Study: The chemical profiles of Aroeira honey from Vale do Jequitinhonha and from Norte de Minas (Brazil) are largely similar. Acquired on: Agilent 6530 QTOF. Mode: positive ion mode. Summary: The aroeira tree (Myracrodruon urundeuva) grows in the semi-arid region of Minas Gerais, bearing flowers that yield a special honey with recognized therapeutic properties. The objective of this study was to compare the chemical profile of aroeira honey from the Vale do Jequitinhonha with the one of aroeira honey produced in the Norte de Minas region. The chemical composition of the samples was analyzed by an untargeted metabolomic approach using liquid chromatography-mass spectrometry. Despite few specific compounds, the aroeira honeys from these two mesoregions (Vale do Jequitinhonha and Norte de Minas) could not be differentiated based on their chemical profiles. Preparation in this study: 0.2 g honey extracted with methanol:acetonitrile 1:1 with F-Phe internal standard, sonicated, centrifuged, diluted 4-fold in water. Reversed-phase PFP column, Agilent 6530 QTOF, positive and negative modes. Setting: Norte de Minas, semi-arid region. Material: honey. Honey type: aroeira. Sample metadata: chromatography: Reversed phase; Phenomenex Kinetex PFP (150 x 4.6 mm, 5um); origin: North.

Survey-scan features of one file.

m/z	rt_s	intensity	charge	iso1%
309.126	636	1.4e3	-	-
189.055	636	1.4e3	-	-
210.124	636	1.2e3	-	-
297.125	636	9.1e2	-	-
302.996	636	9.0e2	-	-
329.175	637	1.7e3	-	-
201.122	637	1.2e3	-	-
109.066	637	3.6e3	-	-
333.153	637	2.6e3	-	-
251.126	637	2.6e3	-	-
355.102	637	1.7e3	-	-
235.044	637	1.6e3	-	-
240.994	637	1.0e3	-	-
189.050	638	1.6e3	-	-
460.278	638	1.5e3	-	-
475.322	638	1.3e3	-	-
233.135	638	1.2e3	-	-
235.048	638	1.6e3	-	-
371.129	638	1.5e3	-	-
373.180	638	1.3e3	-	-
177.023	638	1.2e3	-	-
123.115	638	1.1e3	-	-
145.076	638	1.1e3	-	-
401.113	638	1.0e3	-	-
110.070	638	1.0e3	-	-
170.995	638	9.7e2	-	-
167.068	639	1.7e3	-	-
345.155	639	1.3e3	-	-
371.229	639	1.1e3	-	-
384.194	639	9.7e2	-	-
133.101	639	9.0e2	-	-
158.154	639	1.7e3	-	-
517.225	639	1.7e3	-	-
382.149	639	1.4e3	-	-
441.298	639	1.3e3	-	-
313.172	639	9.8e2	-	-
335.141	639	9.3e2	-	-
386.150	639	9.2e2	-	-
209.116	640	3.6e3	-	-
371.159	640	1.3e3	-	-
169.122	640	1.3e3	-	-
162.114	640	1.2e3	-	-
137.097	640	1.1e3	-	-
477.823	640	1.0e3	-	-
350.098	640	1.0e3	-	-
379.098	640	1.7e3	-	-
146.061	640	1.4e3	-	-
341.266	640	1.4e3	-	-
263.120	640	9.6e2	-	-
123.080	641	1.6e3	-	-
369.147	641	1.5e3	-	-
455.182	641	1.5e3	-	-
325.271	641	1.4e3	-	-
289.129	641	1.2e3	-	-
348.084	641	1.1e3	-	-
394.301	641	1.0e3	-	-
547.200	641	9.9e2	-	-
263.089	641	9.5e2	-	-
133.065	642	3.4e3	-	-
135.044	642	3.1e3	-	-
161.060	642	2.4e3	-	-
333.007	642	1.4e3	-	-
350.105	642	1.0e3	-	-
296.154	642	9.9e2	-	-
107.049	642	9.4e2	-	-
337.121	642	9.0e2	-	-
207.032	642	3.3e3	-	-
223.005	642	3.2e3	1	17
179.143	642	2.6e3	-	-
431.101	642	2.1e3	-	-
116.931	642	1.5e3	-	-
119.050	642	1.4e3	-	-
211.026	642	1.3e3	-	-
564.359	642	1.2e3	-	-
268.064	642	1.1e3	-	-
103.054	642	9.0e2	-	-
151.075	643	2.2e3	-	-
219.060	643	1.9e3	-	-
150.125	643	1.8e3	-	-
134.893	643	1.5e3	-	-
118.042	643	1.2e3	-	-
223.062	643	9.0e2	-	-
281.034	643	2.4e3	-	-
105.070	643	2.3e3	-	-
132.102	643	1.6e3	-	-
220.098	643	1.4e3	-	-
111.091	643	1.1e3	-	-
255.083	643	1.0e3	-	-
164.930	643	1.0e3	-	-
291.118	643	9.1e2	-	-
335.099	644	2.6e3	-	-
371.165	644	1.4e3	-	-
309.127	644	1.2e3	-	-
190.025	644	1.1e3	-	-
122.070	644	1.0e3	-	-
247.130	644	9.1e2	-	-
148.076	645	1.6e3	-	-
324.142	645	1.2e3	-	-
318.160	645	1.1e3	-	-
583.293	645	9.3e2	-	-
118.065	645	2.3e3	-	-
273.186	645	1.6e3	-	-
176.071	645	1.5e3	-	-
305.158	645	1.3e3	-	-
105.034	645	1.3e3	-	-
371.127	645	1.3e3	-	-
110.070	645	1.3e3	-	-
233.137	645	9.8e2	-	-
363.133	646	2.7e3	-	-
315.156	646	2.2e3	-	-
165.055	646	2.2e3	-	-
158.060	646	1.9e3	-	-
223.095	646	1.4e3	-	-
285.124	646	1.4e3	-	-
151.035	646	1.0e3	-	-
339.142	646	1.0e3	-	-
158.097	646	1.0e3	-	-
127.038	646	1.0e3	-	-
210.127	646	9.6e2	-	-
373.184	646	1.8e3	-	-
265.104	646	1.6e3	-	-
303.146	646	1.5e3	-	-
119.086	646	1.4e3	-	-
346.130	646	1.2e3	-	-
146.064	646	9.8e2	-	-
122.054	646	9.3e2	-	-
109.029	647	1.1e3	-	-
304.157	647	9.7e2	-	-
287.148	647	9.4e2	-	-
145.072	647	9.9e2	-	-
350.100	647	9.8e2	-	-
348.087	647	9.8e2	-	-
204.981	647	9.3e2	-	-
133.097	647	9.2e2	-	-
291.182	648	2.2e3	-	-
265.024	648	1.6e3	-	-
145.076	648	1.4e3	-	-
215.126	648	1.1e3	-	-
117.110	648	9.8e2	-	-
223.062	648	9.0e2	-	-
201.124	648	1.4e3	-	-
371.170	648	1.3e3	-	-
327.140	648	1.2e3	-	-
153.137	648	1.1e3	-	-
309.124	648	1.1e3	-	-
172.114	648	9.7e2	-	-
150.092	649	2.7e3	-	-
333.154	649	2.5e3	-	-
271.115	649	2.2e3	1	27
187.112	649	1.4e3	-	-
351.135	649	1.2e3	-	-
271.152	649	1.2e3	-	-
159.116	649	1.1e3	-	-
146.060	649	1.1e3	-	-
126.968	649	9.1e2	-	-
240.942	649	3.1e3	-	-
111.081	649	2.6e3	-	-
149.059	649	2.0e3	-	-
209.115	649	2.0e3	-	-
135.117	649	1.9e3	-	-
239.090	649	1.7e3	-	-
179.069	649	1.7e3	-	-
400.217	649	1.6e3	-	-
137.096	649	1.4e3	-	-
273.177	649	1.2e3	-	-
116.933	649	1.0e3	-	-
161.095	649	9.1e2	-	-
177.127	650	2.3e3	-	-
307.088	650	2.1e3	-	-
109.074	650	2.0e3	-	-
277.097	650	1.8e3	-	-
121.100	650	1.4e3	-	-
181.123	650	1.3e3	-	-
307.110	650	1.1e3	-	-
195.139	650	1.0e3	-	-
163.113	650	2.4e3	-	-
139.075	650	2.2e3	-	-
438.239	650	1.6e3	-	-
217.106	650	1.4e3	-	-
441.801	650	1.4e3	-	-
123.118	650	1.4e3	-	-
245.078	650	1.2e3	-	-
924.015	650	1.1e3	-	-
267.114	651	3.2e3	1	30
348.124	651	1.1e3	-	-
291.114	651	1.0e3	-	-
134.942	651	9.9e2	-	-
305.156	651	1.5e3	-	-
228.197	651	9.0e2	-	-
317.121	652	1.4e3	-	-
127.074	652	1.1e3	-	-
349.183	652	1.1e3	-	-
159.086	652	9.0e2	-	-
347.122	652	3.2e3	-	-
365.115	652	2.1e3	-	-
439.184	652	1.8e3	-	-
186.149	652	1.5e3	-	-
308.092	652	1.5e3	-	-
345.154	652	1.5e3	-	-
134.894	652	1.2e3	-	-
